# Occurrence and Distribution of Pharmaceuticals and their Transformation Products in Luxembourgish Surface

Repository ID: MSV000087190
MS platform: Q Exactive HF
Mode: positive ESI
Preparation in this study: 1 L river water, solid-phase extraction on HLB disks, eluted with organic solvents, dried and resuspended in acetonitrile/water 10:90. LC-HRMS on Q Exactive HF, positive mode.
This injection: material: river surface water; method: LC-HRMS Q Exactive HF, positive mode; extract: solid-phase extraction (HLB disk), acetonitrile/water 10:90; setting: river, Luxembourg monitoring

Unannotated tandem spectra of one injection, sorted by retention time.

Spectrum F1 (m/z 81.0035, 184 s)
65.9937,100;64.9859,4;64.0145,9;63.0067,34

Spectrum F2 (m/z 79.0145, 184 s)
63.9979,100;62.9901,4;62.0187,8;61.0109,34

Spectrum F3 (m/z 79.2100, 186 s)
63.9979,100;62.9901,4;62.0187,8;61.0109,33

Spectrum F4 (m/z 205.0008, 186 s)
205.0012,19;190.9854,100;176.9698,13;162.9540,5;144.9977,62;130.9820,42
116.9664,7;61.0109,16

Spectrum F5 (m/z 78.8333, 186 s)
63.9979,100;62.9901,4;62.0187,8;61.0109,35

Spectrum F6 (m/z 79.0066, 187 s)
63.9979,100;62.9901,4;62.0187,9;61.0108,34

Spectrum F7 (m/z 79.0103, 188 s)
63.9979,100;62.9901,4;62.0186,8;61.0108,34

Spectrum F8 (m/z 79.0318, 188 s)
63.9979,100;62.9901,4;62.0187,8;61.0108,35

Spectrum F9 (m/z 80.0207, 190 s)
80.0246,100;80.0217,37;65.0012,30;64.9974,24;63.9979,35;63.0220,5
63.0181,2;62.9901,1;62.0142,22;62.0104,8;53.0388,1

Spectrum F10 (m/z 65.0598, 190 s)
52.0136,100

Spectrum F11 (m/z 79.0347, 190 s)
63.9979,100;62.9901,4;62.0187,8;61.0108,34

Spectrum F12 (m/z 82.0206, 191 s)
82.0205,100;66.9971,29;65.9937,36;65.0178,5;64.9859,1;64.0100,22

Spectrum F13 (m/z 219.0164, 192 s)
219.0168,11;173.0291,3;159.0134,100;144.9977,28;130.9820,7;116.9664,3

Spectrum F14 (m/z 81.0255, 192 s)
65.9937,100;64.9859,4;64.0145,8;63.0066,36

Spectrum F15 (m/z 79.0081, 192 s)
63.9979,100;62.9901,4;62.0187,8;61.0109,34

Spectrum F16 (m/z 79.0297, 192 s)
63.9979,100;62.9901,4;62.0187,9;61.0109,34

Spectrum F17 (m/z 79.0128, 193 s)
63.9979,100;62.9901,4;62.0186,8;61.0108,33

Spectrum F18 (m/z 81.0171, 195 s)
81.0171,100;65.9937,59;64.9859,2;64.0145,5;63.0066,21

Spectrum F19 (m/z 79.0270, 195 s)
63.9979,100;62.9901,4;62.0187,8;61.0108,34

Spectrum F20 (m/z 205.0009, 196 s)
205.0011,19;190.9854,100;176.9839,3;176.9698,13;162.9541,5;159.0135,4
158.9740,6;144.9977,64;130.9820,39;116.9663,8;61.0109,17;59.0606,3

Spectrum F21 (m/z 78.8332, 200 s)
63.9979,100;62.9901,4;62.0187,8;61.0109,34

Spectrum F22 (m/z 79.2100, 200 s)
63.9979,100;62.9901,4;62.0187,8;61.0109,34

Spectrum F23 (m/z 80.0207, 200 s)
80.0247,100;80.0216,37;65.0012,29;64.9974,24;63.9979,36;63.0220,5
63.0181,2;62.9901,1;62.0142,22;62.0103,8;53.0388,2

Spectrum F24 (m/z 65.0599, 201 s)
62.2062,94;55.2976,100;53.9305,91;51.1216,93

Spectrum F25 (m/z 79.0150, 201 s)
63.9979,100;62.9901,4;62.0187,8;61.0108,34

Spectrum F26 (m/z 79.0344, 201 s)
63.9979,100;62.9901,4;62.0187,9;61.0108,34

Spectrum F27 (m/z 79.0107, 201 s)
63.9979,100;62.9901,4;62.0187,8;61.0109,34

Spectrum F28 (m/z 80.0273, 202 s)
80.0246,100;65.0012,30;64.9974,23;63.9979,35;63.0220,5;63.0181,2
62.9901,1;62.0141,23;62.0103,8;53.0388,2

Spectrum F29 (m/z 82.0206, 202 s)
82.0205,100;80.0578,1;66.9970,26;65.9937,33;65.0178,5;64.9858,1
64.0100,19

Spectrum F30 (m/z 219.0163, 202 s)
219.0168,11;173.0290,4;159.0134,100;144.9977,29;130.9820,7

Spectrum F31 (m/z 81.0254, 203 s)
65.9937,100;64.9859,4;64.0145,9;63.0066,36

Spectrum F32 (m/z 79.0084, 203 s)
63.9979,100;62.9901,4;62.0187,8;61.0108,34

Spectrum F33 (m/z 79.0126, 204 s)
63.9979,100;62.9901,4;62.0187,8;61.0109,34

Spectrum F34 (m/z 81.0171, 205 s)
81.0171,100;65.9937,60;64.9859,2;64.0145,5;63.0066,21

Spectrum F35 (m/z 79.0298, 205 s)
63.9979,100;62.9901,4;62.0187,8;61.0108,34

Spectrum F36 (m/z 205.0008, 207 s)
205.0012,19;190.9855,100;176.9839,4;176.9699,15;162.9541,4;159.0135,3
158.9741,8;144.9977,62;130.9820,44;116.9664,7;61.0109,17

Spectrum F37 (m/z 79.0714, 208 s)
63.9979,100;62.9901,4;62.0187,9;61.0108,35

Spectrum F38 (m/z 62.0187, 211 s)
62.0187,100;59.9667,6;50.8617,1

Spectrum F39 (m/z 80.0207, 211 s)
80.0247,100;80.0215,38;65.0012,30;64.9974,24;63.9979,36;63.0220,5
63.0181,2;62.9901,1;62.0142,22;62.0103,9;53.0389,2

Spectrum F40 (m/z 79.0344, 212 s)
63.9979,100;62.9901,4;62.0187,8;61.0109,33

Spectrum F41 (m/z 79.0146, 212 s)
63.9979,100;62.9901,4;62.0187,9;61.0109,34

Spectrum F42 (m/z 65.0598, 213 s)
56.1412,88;51.7795,100

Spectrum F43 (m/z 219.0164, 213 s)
219.0168,11;173.0291,3;159.0134,100;144.9977,28;130.9821,8

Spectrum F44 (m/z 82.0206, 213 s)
82.0206,100;80.0578,1;66.9971,27;65.9938,31;65.0179,5;64.9860,1
64.0100,21

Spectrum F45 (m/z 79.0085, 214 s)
63.9979,100;62.9901,4;62.0187,8;61.0109,34

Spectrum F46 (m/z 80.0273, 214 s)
80.0247,100;65.0012,30;64.9974,24;63.9979,36;63.0220,5;63.0181,2
62.9901,1;62.0142,22;62.0103,8;53.0389,2

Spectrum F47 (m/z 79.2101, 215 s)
63.9979,100;62.9901,4;62.0187,8;61.0108,33

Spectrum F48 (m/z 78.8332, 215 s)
63.9979,100;62.9901,4;62.0187,9;61.0108,34

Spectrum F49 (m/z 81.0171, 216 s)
81.0172,100;65.9937,59;64.9859,2;64.0145,5;63.0067,22

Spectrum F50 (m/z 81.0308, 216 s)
65.9937,100;64.9859,4;64.0145,8;63.0066,36

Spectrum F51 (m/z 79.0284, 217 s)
63.9979,100;62.9901,4;62.0187,8;61.0109,34

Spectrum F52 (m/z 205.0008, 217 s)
205.0012,18;190.9855,100;176.9698,15;162.9541,4;159.0133,3;144.9977,62
130.9821,41;116.9663,6;61.0109,15

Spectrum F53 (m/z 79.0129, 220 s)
63.9979,100;62.9901,4;62.0187,8;61.0109,35

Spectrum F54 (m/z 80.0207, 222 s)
80.0246,100;80.0215,38;65.0012,30;64.9974,24;63.9979,36;63.0220,5
63.0181,2;62.9901,1;62.0142,23;62.0103,8;53.0388,1

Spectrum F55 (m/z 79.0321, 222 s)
63.9979,100;62.9901,4;62.0187,9;61.0109,33

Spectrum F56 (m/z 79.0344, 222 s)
63.9979,100;62.9902,4;62.0187,8;61.0109,34

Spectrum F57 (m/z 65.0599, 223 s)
58.2769,100

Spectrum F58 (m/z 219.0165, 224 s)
219.0168,11;173.0289,4;159.0133,100;144.9977,29;130.9820,7;116.9663,3

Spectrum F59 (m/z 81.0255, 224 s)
65.9937,100;64.9859,4;64.0145,8;63.0066,37

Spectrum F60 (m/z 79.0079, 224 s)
63.9979,100;62.9901,4;62.0187,8;61.0109,34

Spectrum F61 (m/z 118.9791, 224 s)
117.0700,4;104.9636,11;102.9479,3;91.0544,100;90.9479,7;72.9371,4

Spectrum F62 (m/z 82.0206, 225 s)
82.0205,100;66.9971,27;65.9937,32;65.0178,4;64.9860,1;64.0100,20

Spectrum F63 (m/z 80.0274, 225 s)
80.0247,100;65.0012,29;64.9974,24;63.9979,35;63.0220,5;63.0181,2
62.9901,1;62.0142,21;62.0103,8;53.0388,2

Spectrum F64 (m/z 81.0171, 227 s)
81.0171,100;65.9937,59;64.9859,2;64.0145,5;63.0066,21

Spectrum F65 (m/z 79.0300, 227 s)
63.9979,100;62.9901,4;62.0187,9;61.0108,34

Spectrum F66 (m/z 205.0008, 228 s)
205.0012,19;190.9855,100;176.9698,15;162.9541,5;159.0133,4;144.9977,59
130.9821,41;116.9664,6;61.0109,17

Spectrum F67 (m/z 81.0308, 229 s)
65.9937,100;64.9859,4;64.0145,8;63.0066,36

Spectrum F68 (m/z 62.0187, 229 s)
62.0187,100;59.9667,7;55.3501,2;54.4812,1;50.9424,1

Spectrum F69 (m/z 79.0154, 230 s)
63.9979,100;62.9901,3;62.0187,8;61.0109,34

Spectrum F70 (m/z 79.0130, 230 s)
63.9979,100;62.9901,4;62.0187,8;61.0109,35

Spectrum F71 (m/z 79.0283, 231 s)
63.9979,100;62.9901,3;62.0187,8;61.0109,32

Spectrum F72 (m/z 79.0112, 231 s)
63.9979,100;62.9901,4;62.0187,9;61.0109,35

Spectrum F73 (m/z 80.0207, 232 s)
80.0216,100;65.0012,82;64.9974,66;63.9979,98;63.0220,13;63.0181,5
62.9901,3;62.0142,61;62.0103,23;53.0388,4

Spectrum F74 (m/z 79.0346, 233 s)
63.9979,100;62.9901,4;62.0187,8;61.0109,35
